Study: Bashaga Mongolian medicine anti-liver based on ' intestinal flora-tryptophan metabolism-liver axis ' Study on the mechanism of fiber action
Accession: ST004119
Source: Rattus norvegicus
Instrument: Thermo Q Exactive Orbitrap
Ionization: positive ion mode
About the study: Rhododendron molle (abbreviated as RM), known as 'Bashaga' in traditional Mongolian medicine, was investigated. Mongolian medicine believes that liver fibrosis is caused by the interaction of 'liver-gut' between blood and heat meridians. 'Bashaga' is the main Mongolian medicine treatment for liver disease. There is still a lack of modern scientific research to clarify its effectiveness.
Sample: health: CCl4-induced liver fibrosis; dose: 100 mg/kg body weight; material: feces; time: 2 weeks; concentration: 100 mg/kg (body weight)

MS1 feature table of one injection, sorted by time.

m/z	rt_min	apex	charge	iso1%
186.2216	0.11	1.7e5	-	-
140.9513	0.14	1.4e6	-	-
154.9669	0.14	7.7e5	-	-
331.9158	0.18	1.5e5	-	-
113.9680	0.50	1.5e5	-	-
113.9605	0.50	1.5e5	-	-
139.9879	0.57	4.8e5	-	-
107.9508	0.61	7.7e5	-	-
146.9817	0.61	1.3e5	-	-
159.9746	0.65	1.6e5	-	-
141.9527	0.72	4.2e5	-	-
159.9621	0.72	2.1e5	-	-
113.9599	0.76	1.6e5	-	-
159.9629	0.83	1.8e5	-	-
146.9808	0.94	1.8e5	-	-
427.3569	0.94	1.7e5	-	-
113.9682	0.94	1.6e5	-	-
143.9591	0.97	1.7e6	-	-
111.9687	0.97	1.3e6	-	-
140.9513	0.97	1.2e6	-	-
139.9821	0.97	4.6e5	-	-
159.9621	0.97	1.9e5	-	-
159.9761	0.97	1.6e5	-	-
129.9588	0.97	1.4e5	-	-
156.9749	0.97	1.3e5	-	-
155.9746	1.01	1.2e6	-	-
176.9593	1.01	1.2e6	-	-
131.9299	1.01	1.0e6	-	-
114.9673	1.01	5.3e5	-	-
141.9529	1.01	3.8e5	-	-
113.9602	1.04	1.6e5	-	-
129.1387	1.15	1.2e6	1	17
112.1124	1.15	9.6e5	-	-
266.9108	1.15	3.9e5	-	-
121.9936	1.15	2.4e5	-	-
190.9887	1.19	1.8e6	-	-
147.0306	1.19	1.6e6	-	-
182.9622	1.19	1.6e6	-	-
169.0458	1.19	1.6e6	-	-
258.9897	1.19	1.4e6	-	-
